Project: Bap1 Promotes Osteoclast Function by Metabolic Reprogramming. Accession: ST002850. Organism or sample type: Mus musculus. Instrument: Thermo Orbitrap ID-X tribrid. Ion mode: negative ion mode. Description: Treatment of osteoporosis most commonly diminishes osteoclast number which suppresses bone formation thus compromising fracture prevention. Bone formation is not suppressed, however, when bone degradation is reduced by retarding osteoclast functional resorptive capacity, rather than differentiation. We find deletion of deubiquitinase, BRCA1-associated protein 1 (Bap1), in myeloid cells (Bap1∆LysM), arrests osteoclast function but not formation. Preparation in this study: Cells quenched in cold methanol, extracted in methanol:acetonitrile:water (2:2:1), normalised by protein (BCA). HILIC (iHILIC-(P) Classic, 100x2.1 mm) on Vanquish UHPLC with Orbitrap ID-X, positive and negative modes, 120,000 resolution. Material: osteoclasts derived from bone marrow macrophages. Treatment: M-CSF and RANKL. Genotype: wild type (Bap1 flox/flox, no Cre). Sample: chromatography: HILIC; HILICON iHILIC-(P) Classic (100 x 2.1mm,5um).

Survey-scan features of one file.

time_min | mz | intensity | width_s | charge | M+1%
8.26 | 96.970 | 5.8e4 | 37 | - | -
8.32 | 191.020 | 1.7e6 | 11 | 1 | 6
8.32 | 111.009 | 9.1e4 | 15 | 1 | 5
8.35 | 174.957 | 5.7e5 | 13 | - | -
8.38 | 156.946 | 4.2e5 | 15 | - | -
8.54 | 94.981 | 2.1e5 | 15 | - | -
8.60 | 174.957 | 6.8e5 | 19 | - | -
8.60 | 156.946 | 4.7e5 | 36 | 1 | 1
8.76 | 91.022 | 1.1e5 | 11 | - | -
8.76 | 350.920 | 5.0e4 | 53 | - | -
8.82 | 94.981 | 2.1e5 | 15 | - | -
8.98 | 579.026 | 2.2e5 | 10 | 1 | 10
8.98 | 196.939 | 4.2e4 | 25 | - | -
9.20 | 94.981 | 2.2e5 | 19 | - | -
9.24 | 156.946 | 4.0e5 | 10 | - | -
9.24 | 196.939 | 4.1e4 | 27 | - | -
9.33 | 91.022 | 1.1e5 | 10 | - | -
9.55 | 94.981 | 2.1e5 | 33 | - | -
9.55 | 234.924 | 4.6e4 | 94 | - | -
9.55 | 112.986 | 4.1e4 | 86 | - | -
9.59 | 91.022 | 1.3e5 | 42 | - | -
9.87 | 94.981 | 2.1e5 | 23 | - | -
9.87 | 196.939 | 4.2e4 | 42 | - | -
9.97 | 174.957 | 4.7e5 | 8 | - | -
10.10 | 174.957 | 4.8e5 | 8 | - | -
10.16 | 91.022 | 1.2e5 | 29 | - | -
10.23 | 174.957 | 4.2e5 | 19 | - | -
10.29 | 238.892 | 6.7e5 | 10 | 1 | 0
10.29 | 118.942 | 9.6e4 | 10 | 1 | 1
10.61 | 94.981 | 2.1e5 | 8 | - | -
10.74 | 173.104 | 1.3e5 | 15 | 1 | 6
10.77 | 94.981 | 2.1e5 | 15 | - | -
10.83 | 174.957 | 3.9e5 | 21 | - | -
10.87 | 91.022 | 1.3e5 | 15 | - | -
10.96 | 255.233 | 1.6e5 | 50 | - | -
10.96 | 91.022 | 1.3e5 | 8 | 1 | 4
10.99 | 94.981 | 1.9e5 | 10 | - | -
10.99 | 196.939 | 4.2e4 | 54 | - | -
11.15 | 196.939 | 4.1e4 | 8 | - | -
11.19 | 112.986 | 4.0e4 | 23 | - | -
11.22 | 156.946 | 2.9e5 | 27 | - | -
11.28 | 174.957 | 4.0e5 | 29 | - | -
11.28 | 94.981 | 1.9e5 | 27 | - | -
11.28 | 91.022 | 1.4e5 | 12 | - | -
11.41 | 94.981 | 2.0e5 | 14 | - | -
11.54 | 196.939 | 5.6e4 | 23 | - | -
11.57 | 100.986 | 6.1e4 | 39 | - | -
11.61 | 91.022 | 1.3e5 | 26 | - | -
11.61 | 112.986 | 4.1e4 | 31 | - | -
11.67 | 94.981 | 1.8e5 | 27 | - | -
11.67 | 144.975 | 1.5e5 | 8 | - | -
11.70 | 100.986 | 4.1e5 | 6 | - | -
11.70 | 228.932 | 1.1e5 | 8 | - | -
11.70 | 162.960 | 1.0e5 | 9 | - | -
11.70 | 196.939 | 7.9e4 | 13 | - | -
11.70 | 204.970 | 6.1e4 | 9 | - | -
11.73 | 99.007 | 9.2e4 | 7 | - | -
11.77 | 100.986 | 9.5e5 | 7 | - | -
11.77 | 138.999 | 4.4e4 | 7 | - | -
11.80 | 188.939 | 1.1e6 | 7 | 1 | 2
11.80 | 84.991 | 4.8e4 | 18 | - | -
11.82 | 166.957 | 1.3e6 | 14 | 1 | 2
11.82 | 100.986 | 1.3e6 | 11 | 1 | 1
11.82 | 228.932 | 1.1e6 | 12 | 1 | 2
11.82 | 144.975 | 9.5e5 | 9 | 1 | 2
11.82 | 162.960 | 7.9e5 | 12 | 1 | 1
11.82 | 334.896 | 5.8e5 | 11 | 1 | 2
11.82 | 122.968 | 5.7e5 | 11 | - | -
11.82 | 294.904 | 5.6e5 | 11 | 1 | 2
11.82 | 204.971 | 5.2e5 | 12 | 1 | 3
11.82 | 400.868 | 4.9e5 | 9 | 1 | 2
11.82 | 164.978 | 4.9e5 | 14 | 1 | 3
11.82 | 268.925 | 4.2e5 | 11 | 1 | 2
11.82 | 270.943 | 3.3e5 | 12 | 1 | 3
11.82 | 310.935 | 2.3e5 | 11 | 1 | 3
11.82 | 376.906 | 1.3e5 | 11 | 1 | 4
11.82 | 440.860 | 1.1e5 | 12 | 1 | 4
11.82 | 347.885 | 1.1e5 | 9 | - | -
11.82 | 142.996 | 1.1e5 | 7 | 1 | 3
11.82 | 367.882 | 8.9e4 | 9 | - | -
11.82 | 181.009 | 8.5e4 | 10 | 1 | 3
11.82 | 416.900 | 6.8e4 | 11 | - | -
11.82 | 506.834 | 6.7e4 | 9 | - | -
11.82 | 244.963 | 6.5e4 | 12 | - | -
11.82 | 150.962 | 6.4e4 | 16 | - | -
11.82 | 272.922 | 5.9e4 | 12 | - | -
11.82 | 141.017 | 5.8e4 | 11 | - | -
11.82 | 612.799 | 5.4e4 | 9 | 1 | 11
11.82 | 96.988 | 5.4e4 | 14 | - | -
11.82 | 190.955 | 5.3e4 | 12 | - | -
11.82 | 202.953 | 5.2e4 | 11 | - | -
11.82 | 147.963 | 4.2e4 | 14 | - | -
11.85 | 99.006 | 2.1e5 | 16 | 1 | 2
11.85 | 244.906 | 1.6e5 | 5 | 1 | 6
11.85 | 160.949 | 1.3e5 | 7 | - | -
11.85 | 182.931 | 1.2e5 | 7 | - | -
11.85 | 184.968 | 9.7e4 | 9 | - | -
11.85 | 416.843 | 6.2e4 | 12 | - | -
11.85 | 182.989 | 5.8e4 | 10 | - | -
11.85 | 440.862 | 5.1e4 | 11 | 1 | 10
